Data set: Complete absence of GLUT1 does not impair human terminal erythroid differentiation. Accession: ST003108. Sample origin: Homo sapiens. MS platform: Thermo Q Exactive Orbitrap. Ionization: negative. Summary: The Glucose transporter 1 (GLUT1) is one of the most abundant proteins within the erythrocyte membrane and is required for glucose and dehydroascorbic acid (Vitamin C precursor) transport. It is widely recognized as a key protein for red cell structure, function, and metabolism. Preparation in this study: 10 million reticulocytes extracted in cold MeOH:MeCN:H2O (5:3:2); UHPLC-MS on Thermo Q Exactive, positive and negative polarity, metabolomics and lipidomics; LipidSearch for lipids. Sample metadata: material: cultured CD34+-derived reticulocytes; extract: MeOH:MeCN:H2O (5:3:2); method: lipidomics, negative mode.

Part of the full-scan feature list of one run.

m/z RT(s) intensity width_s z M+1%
554.383 153 3.9e4 4 - -
341.306 153 3.6e4 2 - -
411.348 153 3.1e4 4 - -
507.369 153 3.0e4 2 - -
299.026 153 1.5e4 9 - -
421.296 154 1.5e5 2 - -
562.352 154 9.0e4 4 - -
323.220 154 6.5e4 3 - -
471.332 154 4.7e4 3 - -
922.567 154 3.3e4 6 - -
811.475 154 9.2e4 3 - -
618.378 154 2.7e4 4 - -
439.343 154 2.4e4 5 - -
619.386 155 1.5e5 3 1 52
381.337 155 1.1e5 5 - -
365.218 155 6.0e4 18 - -
624.390 155 5.1e4 3 - -
734.461 155 5.0e4 5 - -
219.175 155 3.9e4 11 - -
726.430 155 3.6e4 3 - -
228.124 155 3.1e4 25 - -
188.128 155 2.5e4 133 - -
413.291 155 2.3e4 3 - -
165.102 155 1.8e4 8 - -
908.586 156 1.0e5 6 1 47
874.508 156 6.0e4 5 1 67
306.201 156 4.8e4 13 - -
667.358 156 4.7e4 5 - -
397.332 156 3.8e4 5 - -
327.290 156 3.6e4 6 - -
231.135 156 2.5e4 40 - -
170.081 156 2.4e4 32 - -
716.402 156 1.4e5 5 - -
750.406 156 1.3e5 5 1 42
301.217 156 1.2e5 4 - -
596.355 156 1.2e5 3 - -
371.066 156 8.7e4 4 - -
680.415 156 8.1e4 3 - -
154.086 156 7.3e4 215 - -
906.571 156 7.3e4 8 1 56
588.368 156 7.3e4 4 - -
632.395 156 7.0e4 4 - -
437.267 156 6.6e4 3 - -
485.348 156 6.5e4 5 - -
904.555 156 4.7e4 7 - -
966.197 156 4.0e4 27 - -
425.185 156 3.4e4 7 - -
862.545 156 3.2e4 10 - -
198.113 156 3.0e4 34 - -
963.584 156 2.9e4 4 - -
592.397 156 2.8e4 3 - -
222.124 156 2.7e4 13 - -
453.168 156 2.6e4 28 - -
156.102 156 2.5e4 8 - -
150.055 156 2.2e4 9 - -
745.453 158 1.5e5 3 1 53
539.338 158 1.0e5 5 - -
590.383 158 6.3e4 5 - -
477.213 158 4.9e4 4 - -
215.009 158 4.7e4 13 - -
889.563 158 4.7e4 13 - -
450.299 158 4.3e4 4 - -
902.540 158 3.4e4 5 - -
832.535 158 3.3e4 4 - -
214.144 158 3.0e4 4 - -
283.029 158 2.6e4 13 - -
864.560 159 9.4e4 5 1 69
608.394 159 9.3e4 7 - -
754.490 159 7.5e4 5 - -
636.387 159 5.1e4 4 - -
610.409 159 5.0e4 3 - -
875.146 159 2.3e4 11 - -
248.140 159 2.2e4 6 - -
489.343 159 1.6e5 2 - -
708.446 159 1.2e5 3 - -
717.409 160 7.8e4 8 - -
604.363 160 5.4e4 8 - -
226.994 160 3.0e4 60 - -
239.023 160 1.7e5 5 - -
850.580 160 1.4e5 4 - -
283.166 160 5.9e4 131 - -
240.058 160 5.2e4 2 - -
506.326 160 3.6e4 3 - -
373.045 160 2.9e4 7 - -
212.129 160 2.9e4 68 - -
224.027 161 1.7e5 4 - -
499.364 161 1.4e5 4 - -
787.516 161 1.4e5 3 1 43
880.592 161 1.2e5 4 - -
965.196 161 8.7e4 5 - -
412.343 161 7.7e4 5 - -
241.108 161 5.5e4 6 - -
226.145 161 5.3e4 7 - -
804.503 161 3.6e4 9 - -
141.066 161 3.5e4 72 - -
141.091 161 3.4e4 14 - -
193.086 161 2.7e4 13 - -
419.239 161 1.7e5 3 1 35
627.413 161 1.6e5 3 - -
247.892 161 1.5e5 19 - -
669.458 161 1.5e5 3 - -
219.875 161 1.2e5 12 - -
351.220 161 1.2e5 3 - -
435.315 161 1.1e5 3 - -
697.431 161 1.1e5 3 - -
370.296 161 8.5e4 3 - -
722.461 161 8.1e4 4 - -
407.328 161 7.5e4 3 - -
891.579 161 7.0e4 9 - -
160.973 161 7.0e4 11 - -
161.913 161 6.7e4 18 - -
155.081 161 6.3e4 4 - -
607.381 161 6.1e4 4 - -
231.135 161 6.0e4 3 - -
241.056 161 5.8e4 7 - -
611.395 161 5.5e4 4 - -
393.313 161 5.4e4 3 - -
173.881 161 5.2e4 19 - -
830.519 161 5.1e4 5 - -
182.081 161 4.7e4 47 - -
169.122 161 3.7e4 9 - -
173.044 161 3.2e4 4 - -
168.066 161 2.6e4 23 - -
858.513 162 1.1e5 6 1 54
594.378 162 8.4e4 2 - -
1026.163 162 6.0e4 6 - -
886.545 162 6.0e4 8 - -
225.926 162 4.8e4 5 - -
241.144 162 4.4e4 12 - -
207.138 162 4.2e4 16 - -
411.348 162 3.4e4 4 - -
185.910 162 3.3e4 18 - -
468.289 162 3.3e4 13 - -
215.128 162 3.0e4 47 - -
145.086 162 2.8e4 108 - -
186.113 162 2.6e4 15 - -
491.317 163 1.3e5 2 - -
866.515 163 1.0e5 2 - -
407.265 163 8.7e4 25 - -
200.858 163 8.6e4 20 - -
775.560 163 7.1e4 2 - -
856.497 163 5.0e4 6 - -
493.353 163 4.9e4 4 - -
172.829 163 1.8e4 5 - -
622.409 163 1.1e5 3 - -
761.545 163 7.8e4 3 - -
987.584 163 7.4e4 2 - -
620.393 163 5.7e4 3 - -
773.545 163 4.8e4 3 - -
341.270 163 3.3e4 7 - -
180.923 163 2.2e4 10 - -
660.424 163 1.8e4 4 - -
505.336 164 1.3e5 2 1 30
605.406 164 9.8e4 2 1 46
750.493 164 8.3e4 3 1 46
299.026 164 7.2e4 6 - -
929.580 164 6.2e4 3 1 81
415.306 164 5.8e4 3 - -
932.587 164 5.5e4 12 - -
709.433 164 3.1e4 2 - -
908.585 164 2.8e4 6 - -
978.628 164 2.7e4 4 - -
887.549 164 2.4e4 3 - -
890.576 164 9.6e4 15 - -
495.369 164 9.2e4 3 - -
205.636 164 7.2e4 2 - -
435.348 164 3.0e4 4 - -
295.264 164 2.8e4 3 - -
417.339 164 2.4e4 3 - -
228.124 164 2.4e4 9 - -
968.194 164 2.1e4 8 - -
406.273 164 1.6e4 2 - -
282.245 165 7.1e4 2 - -
888.560 165 7.1e4 17 - -
950.598 165 6.1e4 8 - -
515.374 165 5.7e4 2 - -
145.049 165 4.2e4 2 - -
366.226 165 3.9e4 2 - -
624.425 165 3.3e4 2 - -
611.544 165 2.6e4 3 - -
458.209 165 2.3e4 2 - -
212.104 165 2.2e4 12 - -
437.209 165 2.2e4 10 - -
477.358 165 1.3e5 3 1 34
479.320 165 9.7e4 2 - -
880.592 165 8.1e4 3 1 61
834.551 165 4.9e4 6 1 42
431.316 165 4.3e4 2 - -
947.506 165 3.3e4 3 - -
971.506 165 3.2e4 2 - -
219.175 165 1.9e4 8 - -
165.102 165 1.9e4 8 - -
527.255 165 1.8e4 3 - -
523.343 166 1.3e5 2 - -
590.383 166 1.0e5 3 - -
599.360 166 9.3e4 2 1 45
774.444 166 8.5e4 2 1 38
634.409 166 6.5e4 2 - -
637.411 166 5.6e4 2 - -
764.509 166 4.5e4 4 - -
